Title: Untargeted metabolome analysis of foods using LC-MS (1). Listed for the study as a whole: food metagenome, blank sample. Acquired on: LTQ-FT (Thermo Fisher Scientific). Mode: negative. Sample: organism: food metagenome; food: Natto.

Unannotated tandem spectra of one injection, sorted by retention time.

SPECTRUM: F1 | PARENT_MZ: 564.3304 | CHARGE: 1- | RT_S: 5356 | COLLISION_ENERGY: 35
504.3827	9
505.5306	23
506.3780	100

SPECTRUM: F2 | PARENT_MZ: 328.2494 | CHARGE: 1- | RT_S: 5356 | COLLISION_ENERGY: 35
103.9759	2
241.2867	2
266.2855	6
298.2945	100

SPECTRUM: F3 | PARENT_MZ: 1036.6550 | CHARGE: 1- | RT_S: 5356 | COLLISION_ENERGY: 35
339.2889	4
452.4169	5
453.3748	4
694.5667	5
695.5594	15
696.6448	5
777.5507	2
795.4905	2
862.6852	2
1001.6475	11
1002.7181	6
1019.5951	100
1020.6217	47

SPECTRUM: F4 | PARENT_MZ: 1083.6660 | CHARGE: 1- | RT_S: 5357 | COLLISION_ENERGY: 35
462.3018	18
470.4973	39
504.5579	27
696.8452	25
722.7607	100
726.8125	20
824.7004	31
909.6870	23
965.6166	27
1021.5085	53
1023.6479	14
1039.6725	23
1064.8389	53
1065.6088	47

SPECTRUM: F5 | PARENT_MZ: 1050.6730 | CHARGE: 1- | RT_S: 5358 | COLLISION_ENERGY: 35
339.2455	4
452.3885	5
665.6284	2
708.5452	18
776.5018	4
794.6630	2
1014.6564	15
1032.5977	100

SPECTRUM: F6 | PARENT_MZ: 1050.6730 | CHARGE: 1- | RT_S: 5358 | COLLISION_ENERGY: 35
339.2948	5
452.3760	6
665.4578	2
708.6268	22
709.6094	8
776.5505	3
794.5674	3
875.6467	2
1014.6500	12
1015.6534	9
1032.6338	100
1033.7039	58

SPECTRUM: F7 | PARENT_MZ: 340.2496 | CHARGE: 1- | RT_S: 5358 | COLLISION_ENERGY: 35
253.2166	3
278.2891	6
292.3340	8
310.2822	100

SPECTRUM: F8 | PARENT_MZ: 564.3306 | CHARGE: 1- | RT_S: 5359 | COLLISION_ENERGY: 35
504.3984	10
505.3458	22
506.3438	100

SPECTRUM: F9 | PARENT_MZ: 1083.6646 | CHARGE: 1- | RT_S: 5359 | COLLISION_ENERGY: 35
339.2355	47
453.4872	33
472.1060	50
595.7250	27
669.8040	41
690.4654	65
737.1235	21
809.6454	62
813.5714	76
827.5575	60
837.4635	74
850.4581	33
979.7650	27
983.3533	23
1039.1548	72
1047.6826	43
1064.5103	100
1065.4277	38
1066.3472	19

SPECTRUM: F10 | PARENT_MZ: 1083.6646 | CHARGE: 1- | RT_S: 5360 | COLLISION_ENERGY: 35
504.4827	68
564.4047	12
581.6177	5
679.6461	5
735.3389	33
783.0624	5
795.3886	7
804.2673	33
852.3182	27
854.8016	8
859.9558	25
861.7859	30
913.3940	14
935.3755	5
1023.6892	6
1025.2180	9
1028.2549	79
1041.0212	19
1048.5436	11
1066.5736	100

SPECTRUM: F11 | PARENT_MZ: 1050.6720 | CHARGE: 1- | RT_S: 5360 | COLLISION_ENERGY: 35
339.2992	4
452.4353	5
708.5712	21
776.4764	3
794.4980	3
875.6030	2
1014.6974	14
1032.5923	100

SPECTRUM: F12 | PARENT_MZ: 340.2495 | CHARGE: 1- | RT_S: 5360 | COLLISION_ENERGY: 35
253.3177	3
266.2258	7
310.2903	100

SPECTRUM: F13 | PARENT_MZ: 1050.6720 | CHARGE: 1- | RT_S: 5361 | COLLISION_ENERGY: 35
339.3252	6
452.4823	7
453.4401	3
665.5514	3
708.5697	21
709.6108	14
776.5550	3
777.5753	2
794.5283	3
875.7064	2
876.6913	2
1014.6592	12
1015.6663	13
1032.6749	100
1033.6345	94

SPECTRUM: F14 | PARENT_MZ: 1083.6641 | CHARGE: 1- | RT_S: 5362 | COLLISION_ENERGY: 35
424.2827	10
534.1827	28
564.1935	17
637.4559	61
814.7950	25
826.3149	100
854.4492	39
914.5548	93
951.0502	37
996.5566	60
1040.6666	44
1065.7332	21
1066.7123	88

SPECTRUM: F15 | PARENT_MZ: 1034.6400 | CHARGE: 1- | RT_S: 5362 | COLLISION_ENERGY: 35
452.3601	8
470.4146	5
665.5244	3
692.6006	6
776.6213	10
790.4459	3
794.5175	100
812.4764	47
998.5989	5
1016.5911	91

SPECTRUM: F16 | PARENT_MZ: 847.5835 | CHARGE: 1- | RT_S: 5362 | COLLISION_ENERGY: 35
280.3498	3
298.2946	13
328.3517	100
504.2735	2

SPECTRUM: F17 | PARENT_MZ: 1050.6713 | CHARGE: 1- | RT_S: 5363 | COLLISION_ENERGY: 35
339.2796	5
452.4283	5
708.5775	17
776.5638	3
794.4906	3
875.6085	3
1014.6005	13
1032.5956	100

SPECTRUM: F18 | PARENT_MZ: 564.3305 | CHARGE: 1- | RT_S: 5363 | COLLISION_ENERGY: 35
504.4643	13
505.4009	33
506.3555	100

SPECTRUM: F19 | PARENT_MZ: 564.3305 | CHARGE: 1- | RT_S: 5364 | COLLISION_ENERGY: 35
504.3696	100

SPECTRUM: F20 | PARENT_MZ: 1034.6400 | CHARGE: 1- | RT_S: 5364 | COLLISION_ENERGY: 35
452.3646	6
470.4633	4
665.4932	2
683.5560	2
692.6469	6
776.5168	10
790.4331	4
794.4767	100
812.4872	49
998.5752	5
1016.5911	89

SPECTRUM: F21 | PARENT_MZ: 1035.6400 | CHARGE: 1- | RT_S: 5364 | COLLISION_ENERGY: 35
452.4209	7
453.4556	2
470.4316	4
568.3618	2
665.5352	2
683.5822	2
692.5618	7
693.6309	3
776.5677	10
777.6340	5
790.4954	5
791.4601	2
794.5033	100
795.5270	43
812.5400	57
813.5258	20
998.6030	4
999.6766	2
1016.5721	84
1017.5725	53

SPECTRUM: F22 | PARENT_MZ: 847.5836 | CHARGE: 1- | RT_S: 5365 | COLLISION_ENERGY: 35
298.3283	12
328.3474	100
504.3544	2

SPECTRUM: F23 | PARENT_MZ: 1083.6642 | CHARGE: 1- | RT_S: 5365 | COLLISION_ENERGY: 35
504.5452	19
505.4166	19
534.3061	40
553.9326	19
704.3240	37
767.1573	24
846.6428	82
854.4120	69
865.5516	24
894.1316	81
978.5851	27
1020.8461	21
1023.6296	68
1039.8895	97
1053.9203	17
1064.4655	23
1065.9150	100

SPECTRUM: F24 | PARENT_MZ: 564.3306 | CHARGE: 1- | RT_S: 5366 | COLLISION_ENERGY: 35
504.3343	100

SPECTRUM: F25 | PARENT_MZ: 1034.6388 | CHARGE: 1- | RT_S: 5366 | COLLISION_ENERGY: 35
452.3443	8
470.4671	5
692.5235	7
776.5105	12
790.3110	4
794.5123	100
812.5934	52
998.7422	5
1016.5591	87

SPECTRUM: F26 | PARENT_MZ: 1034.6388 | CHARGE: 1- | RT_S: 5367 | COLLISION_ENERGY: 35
452.4021	8
453.4998	4
470.3997	6
683.4780	3
692.5131	6
693.5090	5
776.5357	9
777.5437	6
790.4440	6
791.5206	4
794.5153	100
795.5026	63
812.5308	57
813.6050	35
998.7079	5
999.7019	4
1016.6024	69
1017.5847	75

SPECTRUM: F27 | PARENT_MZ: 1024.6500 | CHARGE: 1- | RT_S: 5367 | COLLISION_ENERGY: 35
339.3037	4
452.3969	7
453.4518	3
665.5105	2
680.6543	2
681.5929	5
682.5654	10
777.5728	2
780.5923	4
795.5153	4
818.5178	3
836.5244	5
849.7274	2
987.6732	4
988.6500	9
1005.6644	46
1006.5901	100

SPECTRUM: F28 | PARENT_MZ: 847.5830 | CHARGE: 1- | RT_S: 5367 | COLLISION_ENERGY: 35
266.2921	3
280.3194	3
298.2349	13
328.2816	100

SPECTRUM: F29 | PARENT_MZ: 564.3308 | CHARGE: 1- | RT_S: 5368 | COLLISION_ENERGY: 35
504.3610	100

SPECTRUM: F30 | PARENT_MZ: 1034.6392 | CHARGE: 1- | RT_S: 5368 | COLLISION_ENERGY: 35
452.4278	7
453.4117	2
470.3858	4
692.5449	6
693.5746	2
776.5581	11
777.5112	4
790.3695	4
794.5294	100
795.5017	40
812.5259	55
813.5316	20
998.5410	4
999.6135	3
1016.6019	81
1017.5811	45

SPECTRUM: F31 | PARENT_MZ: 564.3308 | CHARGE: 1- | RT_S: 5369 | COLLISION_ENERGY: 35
504.3635	100
505.3221	8

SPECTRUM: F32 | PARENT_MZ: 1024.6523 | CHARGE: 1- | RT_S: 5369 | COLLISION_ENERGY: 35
339.3055	3
452.3906	8
453.3773	3
681.7581	6
682.5814	9
780.5545	3
795.5435	3
818.4537	2
836.5956	4
849.5895	3
854.5057	3
987.6661	4
988.6770	10
1005.0400	2
1005.6537	39
1006.6237	100

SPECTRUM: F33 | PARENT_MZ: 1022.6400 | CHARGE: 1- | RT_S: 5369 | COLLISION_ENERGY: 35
339.3149	3
452.3520	13
665.5510	2
680.4791	15
776.5682	9
794.5287	9
847.7059	3
986.6555	8
1004.5696	100

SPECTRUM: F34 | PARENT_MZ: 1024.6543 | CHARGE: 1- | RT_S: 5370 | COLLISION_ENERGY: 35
339.3580	4
452.3723	7
453.3747	3
665.4773	2
681.5667	5
682.5666	10
777.5707	2
780.6144	4
795.5894	2
818.5688	2
836.5394	4
849.5571	2
854.5309	2
987.7794	3
988.6917	8
1005.6024	37
1006.6301	100

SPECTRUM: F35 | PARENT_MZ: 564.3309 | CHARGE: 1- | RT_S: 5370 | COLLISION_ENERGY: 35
504.3886	100
505.3344	8

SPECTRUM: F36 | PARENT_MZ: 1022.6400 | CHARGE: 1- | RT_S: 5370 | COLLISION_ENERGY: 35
339.2882	3
452.3648	15
665.4962	3
680.5274	18
776.5065	7
794.4961	10
847.5447	2
986.7389	11
1004.0972	12
1004.7174	100

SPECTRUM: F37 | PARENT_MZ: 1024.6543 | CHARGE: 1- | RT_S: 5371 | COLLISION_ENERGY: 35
339.3102	4
452.4132	4
453.4294	2
682.5220	11
683.5443	6
780.5215	3
818.5514	2
836.5264	4
837.5255	3
849.6942	2
854.5277	3
988.6154	8
989.6438	6
1006.6512	100
1007.6256	63

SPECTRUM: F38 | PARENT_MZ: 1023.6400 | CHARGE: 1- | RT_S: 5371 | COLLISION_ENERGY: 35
339.3737	4
452.3805	18
453.4604	5
665.5691	2
680.5530	19
681.5646	8
776.5134	8
777.5287	6
778.5275	3
794.5703	9
795.5308	8
847.6616	3
986.6052	7
987.5725	9
1004.5991	100
1005.6107	85

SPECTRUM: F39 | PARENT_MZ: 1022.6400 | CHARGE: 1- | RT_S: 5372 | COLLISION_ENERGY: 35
339.2059	4
452.3484	14
665.4932	2
680.5529	15
776.5266	9
778.5596	3
794.4999	10
847.5344	3
986.6438	10
1004.5771	100

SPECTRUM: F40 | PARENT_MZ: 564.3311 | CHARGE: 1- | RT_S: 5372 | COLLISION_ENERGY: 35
504.3977	100
505.4901	3

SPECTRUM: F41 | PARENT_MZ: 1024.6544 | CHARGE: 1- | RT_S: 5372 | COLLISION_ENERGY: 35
339.3556	4
452.4706	4
665.5243	2
682.6321	9
683.6014	5
780.5383	6
818.4958	3
836.5204	4
837.5358	2
849.5908	2
854.6357	2
988.6648	7
989.6602	5
1006.6418	100
1007.6132	56

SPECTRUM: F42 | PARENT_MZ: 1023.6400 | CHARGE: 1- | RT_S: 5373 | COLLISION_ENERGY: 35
339.4121	4
452.4342	15
453.4688	4
680.5599	16
681.5623	8
776.5895	8
777.5989	5
778.4734	2
794.5746	11
795.5448	5
847.6910	2
986.6298	9
987.6324	7
1004.6317	100
1005.6200	64

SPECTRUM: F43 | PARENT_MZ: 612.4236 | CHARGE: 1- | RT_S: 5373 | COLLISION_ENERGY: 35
180.1105	2
208.2063	6
223.2025	4
241.2401	7
243.2350	4
283.2322	2
292.2556	2
336.1515	2
352.3412	6
354.3458	59
370.3859	2
396.2456	100
414.3058	16
465.5698	3
481.2219	2
576.3812	27
594.4654	52

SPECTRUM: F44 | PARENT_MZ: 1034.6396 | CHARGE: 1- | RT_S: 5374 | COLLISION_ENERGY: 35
339.3265	3
452.4142	9
453.4065	3
693.5601	4
694.6105	16
776.5692	5
777.5826	6
791.4417	4
792.4365	2
794.5653	27
795.5428	69
796.5851	17
812.6384	16
813.5729	35
814.6005	8
999.5303	3
1000.6758	11
1017.5939	76
1018.6140	100

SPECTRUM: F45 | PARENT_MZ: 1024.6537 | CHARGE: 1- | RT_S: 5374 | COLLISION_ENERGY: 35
339.2205	4
452.4064	6
453.3671	2
665.5583	3
682.5310	11
683.4956	8
780.4974	5
781.5436	3
836.5004	4
837.5057	3
849.6530	2
850.6266	2
855.6128	2
988.6492	8
989.6133	10
1006.6412	82
1007.6111	100

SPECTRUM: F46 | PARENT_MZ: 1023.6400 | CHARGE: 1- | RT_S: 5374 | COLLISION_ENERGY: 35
339.2197	4
452.3809	19
453.4441	8
665.4966	3
680.5071	19
681.5497	10
776.5475	9
777.5374	6
778.5551	3
779.5771	2
794.4803	10
795.5017	7
847.7616	2
848.5532	2
986.6401	6
987.7130	10
1004.6641	98
1005.6329	100

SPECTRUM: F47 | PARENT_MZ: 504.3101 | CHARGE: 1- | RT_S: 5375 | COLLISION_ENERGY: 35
279.2567	100

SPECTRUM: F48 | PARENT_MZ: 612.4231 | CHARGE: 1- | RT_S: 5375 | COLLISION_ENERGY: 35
180.1135	5
208.1928	6
223.2442	6
241.2280	10
283.1694	3
292.1995	2
336.2910	2
352.3571	4
354.2474	55
370.4377	2
396.2692	100
414.2543	16
427.2319	3
465.4943	2
576.4038	32
594.4210	52

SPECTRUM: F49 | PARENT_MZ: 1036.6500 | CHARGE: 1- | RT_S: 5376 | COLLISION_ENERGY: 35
339.3007	3
452.3656	8
453.4913	2
665.5444	2
693.7120	3
694.5651	14
776.4969	4
777.5720	3
791.4364	2
794.4978	17
795.5116	52
796.5400	12
812.5674	10
813.5205	28
814.6063	6
999.5266	2
1000.5950	11
1017.6221	54
1018.6440	100

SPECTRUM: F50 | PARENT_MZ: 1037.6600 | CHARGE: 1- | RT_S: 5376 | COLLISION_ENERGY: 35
339.3159	4
452.3914	7
694.5740	16
695.5976	6
776.5527	2
792.4865	2
794.6371	5
795.5753	7
796.6094	12
797.5967	2
813.6227	4
814.5690	7
861.5989	2
1000.6543	11
1001.6434	6
1018.6907	100
1019.5945	46

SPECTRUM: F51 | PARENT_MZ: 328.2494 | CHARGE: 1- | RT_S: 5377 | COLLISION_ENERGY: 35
241.2847	2
254.2723	10
266.3151	7
298.3007	100
